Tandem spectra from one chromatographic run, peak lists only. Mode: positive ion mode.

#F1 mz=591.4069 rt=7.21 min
99.106/10, 104.105/7, 149.027/7, 184.073/30,
252.940/7, 269.948/10, 278.962/10, 282.055/8,
290.161/7, 290.222/9, 297.877/8, 305.913/7,
309.008/9, 326.011/7, 339.156/7, 353.956/8,
389.253/8, 447.224/7, 455.129/7, 461.815/8,
462.205/8, 464.509/7, 475.196/7, 484.748/9,
488.251/8, 488.554/9, 491.259/7, 495.476/7,
497.716/8, 507.235/9, 530.742/7, 534.729/9,
535.061/9, 566.680/7, 577.115/7, 591.409/100

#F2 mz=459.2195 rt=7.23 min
95.085/51, 118.926/60, 121.102/47, 133.063/46,
136.930/100, 138.919/56, 174.902/45, 177.014/58,
192.964/48, 194.999/47, 196.003/45, 198.962/43,
199.103/49, 200.980/42, 204.884/52, 214.926/47,
247.132/48, 282.798/63, 293.060/51, 297.060/42,
302.844/45, 306.073/68, 309.180/47, 331.264/46,
334.266/63, 352.845/58, 365.392/42, 367.175/48,
369.191/45, 372.234/41, 389.092/40, 391.140/53,
397.190/48, 397.856/42, 433.523/79, 436.133/68

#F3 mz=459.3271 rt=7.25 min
95.079/6, 121.041/7, 122.096/8, 136.939/7,
143.082/6, 160.996/8, 162.999/7, 182.019/8,
184.072/5, 186.131/6, 189.160/10, 197.130/7,
239.061/6, 294.944/5, 298.870/5, 301.100/5,
316.912/6, 319.230/6, 323.980/6, 326.917/5,
330.236/6, 331.206/5, 344.155/5, 349.023/6,
356.728/6, 363.917/8, 369.130/8, 371.838/5,
388.186/7, 395.030/7, 397.443/5, 425.923/7,
431.168/6, 451.033/6, 451.515/5, 459.330/100

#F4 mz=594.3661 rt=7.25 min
104.109/4, 111.121/4, 124.998/6, 125.999/4,
129.067/4, 150.132/4, 154.940/3, 158.082/4,
163.147/4, 173.015/4, 184.072/100, 186.081/4,
189.079/6, 223.982/4, 226.953/4, 265.253/7,
269.056/4, 308.294/4, 314.716/3, 339.286/4,
343.199/4, 389.108/5, 433.725/4, 449.399/5,
451.223/4, 453.321/24, 453.742/4, 454.324/14,
455.334/9, 457.680/4, 490.721/4, 513.863/4,
535.278/5, 591.408/10, 592.410/6, 594.373/6

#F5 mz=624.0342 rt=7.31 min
331.953/2, 393.971/4, 413.975/3, 455.986/3,
475.995/5, 477.989/6, 540.005/13, 541.010/2,
558.016/5, 622.030/100, 624.036/2

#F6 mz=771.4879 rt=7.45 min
133.082/5, 143.116/4, 146.982/5, 156.000/5,
184.070/7, 229.160/6, 250.935/5, 270.908/4,
285.987/6, 329.171/4, 350.890/5, 357.068/5,
394.158/5, 427.207/4, 468.931/6, 470.009/5,
476.747/5, 478.351/5, 478.778/4, 484.346/4,
503.756/4, 507.085/5, 567.076/5, 578.043/5,
605.251/5, 622.020/7, 645.302/6, 682.340/5,
718.613/4, 736.132/5, 749.377/5, 758.646/5,
762.284/5, 766.642/5, 769.527/7, 771.488/100

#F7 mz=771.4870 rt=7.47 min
104.103/4, 136.079/4, 179.912/3, 184.070/10,
227.106/5, 229.018/5, 246.107/3, 252.065/4,
286.054/3, 317.164/3, 341.116/4, 389.658/3,
397.670/3, 410.165/3, 410.967/3, 417.920/3,
419.181/4, 424.057/5, 431.078/3, 470.392/4,
493.348/3, 505.150/3, 522.950/4, 523.323/4,
539.120/3, 541.230/4, 550.576/3, 573.140/3,
609.159/3, 612.986/6, 622.021/4, 622.190/5,
648.409/3, 679.219/3, 697.646/3, 771.485/100

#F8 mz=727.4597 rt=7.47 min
135.094/3, 140.915/4, 168.110/4, 184.071/5,
231.055/3, 292.172/3, 296.197/3, 308.047/3,
324.403/5, 339.288/3, 413.711/4, 419.169/3,
419.691/4, 432.852/3, 441.120/4, 465.064/3,
465.283/3, 466.125/3, 476.754/3, 480.002/3,
493.061/3, 499.512/3, 502.554/4, 504.917/3,
515.386/3, 548.640/4, 570.754/3, 579.555/4,
595.493/3, 604.536/3, 630.958/4, 645.261/4,
653.253/4, 722.961/3, 724.937/3, 727.460/100

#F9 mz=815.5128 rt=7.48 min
107.968/6, 124.996/5, 133.089/4, 165.089/5,
178.902/5, 184.072/16, 188.917/5, 355.058/6,
360.075/5, 382.860/4, 404.934/4, 408.868/5,
419.182/10, 424.254/4, 434.937/5, 441.833/6,
443.990/6, 452.205/4, 479.104/5, 485.218/5,
502.903/6, 510.249/5, 517.594/6, 529.620/5,
542.490/4, 564.849/6, 593.911/5, 600.681/5,
622.022/5, 649.002/5, 670.172/6, 682.719/5,
696.653/5, 708.268/5, 811.022/4, 815.516/100

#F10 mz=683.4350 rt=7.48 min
104.108/2, 141.052/3, 155.015/3, 171.099/3,
184.074/10, 207.181/2, 226.177/2, 228.130/2,
255.130/3, 319.063/4, 335.108/2, 341.305/3,
374.965/3, 426.347/2, 426.651/3, 433.064/3,
444.217/2, 445.153/5, 460.863/2, 478.329/3,
478.512/4, 492.827/2, 527.420/2, 539.398/3,
546.465/3, 555.983/3, 559.786/3, 566.255/2,
573.701/3, 590.211/2, 617.117/3, 620.127/3,
622.806/2, 623.035/2, 644.003/3, 683.432/100

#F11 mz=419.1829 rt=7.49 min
105.082/5, 121.060/5, 126.969/5, 127.036/7,
132.099/8, 133.098/5, 134.932/6, 159.007/5,
161.097/8, 162.926/4, 169.061/7, 181.086/6,
184.111/5, 216.941/5, 216.976/4, 218.156/5,
225.086/5, 234.190/6, 246.113/5, 274.879/7,
285.107/9, 292.876/5, 315.193/5, 329.842/5,
337.169/6, 343.195/6, 345.231/5, 345.985/5,
348.136/5, 351.926/5, 355.208/5, 357.952/5,
363.265/5, 375.111/5, 416.245/6, 419.181/100

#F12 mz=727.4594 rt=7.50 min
110.073/3, 160.090/4, 161.097/2, 184.072/6,
186.077/2, 194.152/2, 221.138/2, 287.149/4,
328.236/2, 405.178/2, 410.209/2, 431.792/2,
433.167/3, 440.145/2, 457.132/2, 458.167/3,
462.291/2, 495.977/2, 524.356/2, 531.899/3,
535.282/3, 538.026/3, 570.539/3, 571.538/2,
579.253/3, 586.797/2, 612.548/3, 636.258/2,
640.270/2, 641.200/2, 652.235/3, 664.763/2,
666.699/2, 679.177/2, 703.371/2, 727.461/100

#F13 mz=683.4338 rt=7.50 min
119.087/3, 124.998/2, 142.027/2, 142.058/3,
184.073/4, 186.090/2, 199.094/3, 230.982/2,
248.218/2, 254.872/2, 255.209/2, 300.183/2,
341.305/3, 358.954/2, 360.218/2, 372.725/4,
383.241/2, 393.853/2, 406.846/3, 411.032/2,
429.076/3, 437.343/3, 453.861/2, 466.227/2,
466.756/2, 478.329/4, 495.230/2, 502.139/3,
508.205/3, 527.195/2, 545.195/3, 548.225/2,
597.327/4, 620.087/2, 622.031/5, 683.433/100

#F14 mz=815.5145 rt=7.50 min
125.003/8, 125.025/5, 133.061/5, 171.061/6,
184.072/32, 184.952/7, 211.101/5, 261.984/5,
262.097/7, 282.119/6, 419.188/14, 433.208/7,
455.164/5, 459.109/5, 459.211/6, 499.276/6,
521.017/8, 528.572/5, 540.008/6, 541.091/8,
575.513/6, 590.196/6, 600.515/6, 614.727/5,
634.577/5, 638.600/5, 643.215/5, 661.109/6,
700.413/6, 708.050/5, 718.820/5, 734.862/5,
742.625/6, 766.382/6, 788.790/6, 815.516/100

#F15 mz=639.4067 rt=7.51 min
111.057/2, 136.937/3, 157.087/2, 178.107/2,
184.070/7, 192.956/2, 199.101/2, 200.104/2,
222.003/2, 224.940/2, 228.975/3, 294.247/3,
295.977/2, 316.073/2, 317.923/2, 317.997/2,
333.270/2, 335.086/2, 335.260/2, 375.215/2,
375.250/2, 378.008/2, 405.174/2, 474.506/2,
474.714/2, 477.231/3, 483.233/2, 492.707/3,
538.252/2, 549.213/2, 554.323/2, 557.194/2,
561.515/2, 597.266/2, 602.026/4, 639.408/100

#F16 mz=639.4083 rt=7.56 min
111.045/1, 125.000/4, 151.149/1, 154.950/1,
155.144/1, 174.095/1, 184.022/2, 184.073/52,
185.074/5, 186.084/2, 215.090/1, 247.125/1,
247.949/1, 264.108/1, 273.133/1, 293.229/2,
328.200/2, 341.300/2, 343.230/1, 379.092/1,
383.051/1, 422.669/1, 426.437/1, 456.388/1,
460.230/1, 477.225/2, 495.242/2, 495.481/1,
496.336/1, 505.217/1, 553.293/2, 583.231/2,
600.120/1, 600.296/1, 602.040/2, 639.407/100

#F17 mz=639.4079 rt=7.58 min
125.008/1, 136.118/1, 142.056/1, 178.040/1,
184.073/22, 210.974/1, 212.985/1, 219.036/1,
239.055/1, 250.009/1, 265.147/1, 287.148/1,
298.991/1, 306.926/1, 310.911/1, 315.186/1,
316.994/1, 318.005/1, 327.140/1, 342.809/1,
351.147/1, 359.235/1, 362.947/1, 393.972/1,
394.889/1, 417.094/1, 419.243/1, 421.736/1,
477.230/1, 497.215/1, 531.293/1, 553.308/2,
602.181/1, 624.600/1, 636.738/1, 639.407/100

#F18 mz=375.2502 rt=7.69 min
127.035/3, 157.058/3, 163.017/4, 169.045/3,
171.081/3, 181.029/3, 182.008/3, 182.032/3,
184.075/3, 189.037/3, 200.053/3, 209.050/6,
212.001/3, 213.063/3, 221.047/3, 227.060/5,
229.869/3, 231.046/3, 231.921/3, 235.084/3,
245.067/9, 246.076/5, 249.111/10, 252.118/3,
263.085/7, 265.082/3, 269.008/3, 295.200/3,
300.856/3, 308.820/3, 309.127/4, 326.874/3,
342.209/4, 360.256/3, 364.670/3, 375.250/100

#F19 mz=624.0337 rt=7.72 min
393.969/3, 415.973/2, 455.987/3, 475.994/3,
477.990/5, 540.006/14, 541.010/3, 558.015/5,
622.030/100, 624.034/3

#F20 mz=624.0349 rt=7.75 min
331.953/2, 393.970/4, 413.978/3, 415.973/2,
455.987/4, 475.995/3, 477.990/6, 540.007/14,
541.009/2, 558.015/6, 622.031/100, 624.037/3

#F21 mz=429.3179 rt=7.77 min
118.961/10, 121.072/13, 123.114/12, 153.073/13,
157.106/11, 173.130/8, 179.120/9, 194.050/10,
206.892/10, 209.050/8, 227.055/9, 230.016/9,
236.927/10, 237.976/7, 247.238/9, 261.128/7,
272.111/9, 289.132/12, 312.978/8, 314.377/9,
316.788/9, 321.059/8, 322.928/9, 325.185/10,
327.180/9, 331.221/8, 333.143/11, 340.218/9,
341.201/8, 345.290/10, 356.368/9, 363.197/9,
372.188/7, 413.307/8, 426.805/9, 429.317/100

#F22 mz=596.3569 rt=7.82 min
109.102/16, 115.038/36, 123.119/15, 155.008/18,
171.064/41, 184.908/17, 189.074/27, 198.965/13,
229.928/13, 249.968/13, 252.033/13, 265.941/16,
285.276/17, 304.911/12, 310.307/31, 341.301/20,
346.085/13, 372.813/14, 375.257/14, 384.060/20,
395.317/14, 427.016/16, 445.240/17, 449.298/13,
455.334/100, 456.338/49, 457.338/13, 463.211/23,
468.770/16, 471.290/13, 480.036/12, 505.614/15,
521.353/14, 524.881/12, 579.817/14, 594.516/17

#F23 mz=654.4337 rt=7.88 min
105.067/6, 124.999/10, 125.092/5, 133.096/5,
153.059/6, 184.073/100, 262.084/7, 274.084/6,
288.168/6, 330.276/5, 335.126/5, 354.856/5,
378.856/5, 409.186/5, 411.202/5, 414.732/5,
417.985/5, 436.662/6, 452.113/7, 463.820/6,
478.332/5, 505.213/5, 511.374/10, 512.400/5,
514.854/5, 515.368/15, 516.370/9, 521.322/5,
550.351/7, 551.296/6, 554.208/8, 589.762/7,
615.231/5, 617.321/5, 623.032/8, 647.229/5

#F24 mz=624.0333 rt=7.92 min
351.959/3, 393.970/3, 413.977/2, 415.970/3,
455.987/3, 475.991/4, 477.988/5, 540.006/13,
558.014/6, 622.029/100, 624.031/2

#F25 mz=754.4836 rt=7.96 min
125.005/12, 134.071/10, 166.057/11, 184.073/100,
185.087/14, 191.805/15, 225.044/14, 240.164/10,
258.942/12, 276.961/12, 295.877/15, 321.998/11,
347.022/10, 380.433/11, 396.091/12, 414.914/13,
452.128/13, 470.354/10, 475.221/13, 490.575/10,
493.661/13, 501.501/12, 569.137/10, 585.120/13,
593.342/10, 599.320/12, 622.033/10, 644.005/16,
650.435/11, 671.841/12, 679.560/11, 700.375/13,
716.498/13, 751.516/16, 752.539/14, 754.475/15

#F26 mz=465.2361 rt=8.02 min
133.100/4, 142.084/4, 154.097/4, 161.094/7,
163.147/4, 167.033/4, 207.000/4, 208.130/4,
231.100/5, 242.033/4, 250.941/6, 253.061/4,
253.102/4, 271.078/5, 292.795/4, 309.125/11,
310.120/4, 310.164/4, 319.981/4, 326.957/4,
329.336/4, 351.124/4, 353.117/6, 356.195/4,
363.314/4, 380.180/6, 394.058/4, 409.175/21,
410.181/10, 417.224/4, 421.144/4, 423.164/4,
449.323/4, 453.153/4, 463.299/12, 465.236/100

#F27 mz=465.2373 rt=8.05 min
101.058/6, 125.096/6, 133.100/7, 142.023/7,
164.060/7, 177.091/6, 205.189/6, 206.889/8,
219.042/6, 231.018/6, 233.050/7, 233.153/6,
250.125/7, 252.925/6, 253.054/6, 284.910/8,
292.874/7, 293.067/8, 315.882/6, 319.194/6,
324.869/6, 332.146/7, 334.088/6, 361.235/9,
376.164/6, 385.845/7, 409.174/25, 410.184/6,
433.201/7, 434.464/7, 447.132/7, 450.199/7,
463.215/8, 463.306/24, 463.363/7, 465.234/100

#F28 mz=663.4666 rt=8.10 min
104.103/7, 184.071/98, 191.984/8, 209.122/8,
244.063/6, 294.206/8, 295.115/7, 295.183/12,
297.194/6, 323.855/8, 331.224/7, 332.900/11,
342.095/7, 368.366/9, 390.428/7, 394.208/7,
396.123/7, 447.865/7, 477.221/6, 479.337/10,
479.993/7, 480.830/8, 481.347/7, 500.041/8,
508.214/7, 512.913/11, 517.503/6, 538.630/7,
554.936/8, 561.623/6, 570.796/7, 583.980/7,
602.032/8, 606.484/8, 622.036/16, 663.466/100

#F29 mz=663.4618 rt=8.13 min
107.054/5, 125.000/5, 159.002/7, 169.038/6,
184.074/40, 185.073/6, 229.074/8, 240.997/6,
243.084/6, 251.054/5, 259.080/7, 270.976/6,
318.178/5, 338.090/5, 341.318/5, 371.075/5,
385.270/6, 388.150/5, 396.079/6, 400.165/5,
408.155/5, 410.196/5, 410.991/5, 454.998/5,
521.381/10, 522.385/5, 525.898/5, 537.411/5,
554.209/5, 565.534/5, 602.014/6, 619.388/5,
622.032/7, 634.667/5, 659.809/5, 663.464/100

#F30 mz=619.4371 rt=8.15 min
168.002/8, 184.073/17, 186.965/5, 247.929/6,
267.940/5, 269.936/4, 274.930/5, 287.948/10,
289.943/7, 290.932/5, 291.939/8, 311.945/4,
329.958/8, 331.956/10, 333.948/11, 351.958/12,
352.946/5, 353.952/6, 373.966/8, 393.969/28,
395.966/10, 411.977/5, 413.977/23, 414.958/7,
415.974/18, 416.966/7, 455.984/18, 457.980/8,
475.993/30, 477.989/52, 478.987/6, 540.004/100,
541.009/9, 558.015/32, 559.013/5, 619.435/34

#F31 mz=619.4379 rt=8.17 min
125.991/6, 184.073/17, 204.975/5, 247.931/5,
269.935/9, 274.929/5, 287.945/5, 288.931/6,
289.940/8, 290.928/6, 291.941/5, 310.994/4,
311.947/7, 329.957/5, 331.956/13, 333.951/7,
349.971/5, 351.957/13, 353.955/6, 373.966/7,
393.969/24, 395.964/7, 413.979/12, 415.971/27,
455.985/20, 457.984/13, 475.995/31, 477.989/37,
478.989/4, 494.006/7, 495.994/6, 540.005/100,
541.011/11, 558.014/46, 559.018/5, 619.437/47

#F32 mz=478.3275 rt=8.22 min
97.067/70, 120.053/63, 140.089/99, 142.084/85,
163.009/51, 163.999/51, 172.071/53, 177.114/51,
178.061/58, 199.055/54, 204.007/62, 211.063/59,
213.097/63, 220.928/65, 221.097/51, 229.011/64,
240.873/51, 246.053/68, 271.094/68, 310.304/68,
332.192/54, 340.018/57, 346.670/54, 361.019/59,
373.186/70, 373.948/60, 395.214/75, 400.337/100,
415.181/52, 420.339/58, 438.288/75, 439.126/56,
443.164/57, 454.187/52, 460.286/54, 475.243/68

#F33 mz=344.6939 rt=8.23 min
108.996/6, 118.920/7, 125.002/15, 127.076/8,
133.034/6, 136.915/7, 137.025/7, 150.040/7,
151.048/9, 155.038/6, 163.013/31, 173.043/9,
181.054/12, 182.062/9, 184.071/17, 185.006/6,
186.090/6, 193.051/6, 199.064/16, 203.050/6,
211.064/56, 217.072/14, 229.073/100, 247.085/49,
252.091/6, 255.072/8, 259.936/6, 264.923/7,
266.091/7, 268.867/7, 278.069/7, 284.272/6,
284.917/7, 309.046/6, 313.206/10, 323.024/6

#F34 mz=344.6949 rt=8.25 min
96.089/12, 106.986/7, 109.104/7, 124.088/9,
124.999/22, 125.027/7, 137.004/8, 161.036/6,
163.015/15, 181.050/23, 181.160/10, 184.070/12,
185.084/8, 191.061/7, 193.062/10, 196.946/8,
198.971/8, 199.062/28, 201.080/7, 203.096/7,
205.066/7, 208.058/7, 211.062/73, 212.066/12,
217.070/8, 228.987/7, 229.073/100, 234.010/7,
244.940/7, 247.085/54, 261.716/7, 261.903/9,
265.106/9, 295.268/11, 320.048/7, 342.230/11

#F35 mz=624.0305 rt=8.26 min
331.953/3, 393.970/4, 413.975/3, 455.986/3,
475.992/3, 477.987/7, 540.005/13, 541.010/2,
558.014/6, 622.029/100, 624.034/2

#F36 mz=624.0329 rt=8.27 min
331.952/2, 393.968/4, 413.976/3, 455.984/3,
475.992/3, 477.987/5, 540.005/14, 541.007/2,
558.014/6, 622.028/100, 624.034/3

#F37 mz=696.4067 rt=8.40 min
121.111/5, 125.095/6, 149.018/5, 151.151/5,
153.081/6, 165.003/5, 167.116/5, 171.098/23,
172.102/5, 184.072/6, 189.116/10, 203.982/4,
212.128/9, 227.125/6, 245.133/6, 258.137/5,
308.103/5, 329.131/5, 341.296/9, 358.833/6,
412.300/6, 440.784/7, 477.881/5, 505.105/9,
509.314/5, 511.399/100, 512.404/27, 515.368/12,
526.150/5, 536.393/5, 548.141/5, 639.378/11,
640.346/7, 648.325/5, 652.063/5, 694.322/9

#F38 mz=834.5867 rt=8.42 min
107.966/6, 121.065/7, 136.086/6, 184.073/100,
189.097/7, 211.046/6, 231.936/9, 279.225/6,
301.139/8, 329.149/7, 370.677/7, 381.059/6,
425.111/6, 441.089/6, 461.359/6, 507.398/8,
530.019/7, 534.036/7, 544.336/8, 560.544/7,
577.803/6, 585.285/7, 588.307/6, 590.898/6,
693.457/6, 726.953/6, 728.344/6, 738.531/7,
782.950/6, 785.798/6, 798.570/12, 816.585/6,
817.587/12, 832.365/7, 832.581/6, 834.584/27

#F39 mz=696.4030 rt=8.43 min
95.090/10, 125.005/8, 125.094/12, 135.082/6,
153.090/6, 155.009/6, 172.107/7, 174.912/6,
177.125/6, 179.109/7, 184.072/100, 185.079/11,
189.113/27, 194.121/7, 212.198/8, 227.121/8,
245.141/10, 258.132/8, 281.167/9, 304.984/7,
307.088/6, 339.233/6, 341.302/6, 368.201/6,
410.200/7, 422.274/6, 451.181/6, 509.371/7,
511.398/37, 512.398/24, 515.373/19, 516.377/6,
520.136/7, 554.275/7, 607.023/6, 694.464/12

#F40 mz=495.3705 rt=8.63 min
101.054/9, 105.070/8, 131.087/9, 140.073/8,
152.962/9, 156.996/7, 194.938/7, 195.001/9,
198.138/8, 209.119/7, 220.881/8, 229.218/9,
233.195/8, 243.140/7, 252.185/7, 267.164/40,
269.165/7, 276.170/8, 284.215/8, 285.173/43,
286.181/15, 294.329/7, 297.214/7, 303.184/100,
304.190/23, 312.214/8, 312.246/10, 321.197/9,
322.358/17, 339.196/8, 356.176/7, 412.101/8,
425.283/8, 432.117/7, 463.455/10, 495.374/8

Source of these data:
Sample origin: Homo sapiens
Instrument: maXis
Study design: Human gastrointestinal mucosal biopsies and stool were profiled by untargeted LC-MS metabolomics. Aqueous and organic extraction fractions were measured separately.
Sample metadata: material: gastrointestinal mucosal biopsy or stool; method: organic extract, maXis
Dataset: Human dataset
Tags: Human, Gastrointestinal tract
Repository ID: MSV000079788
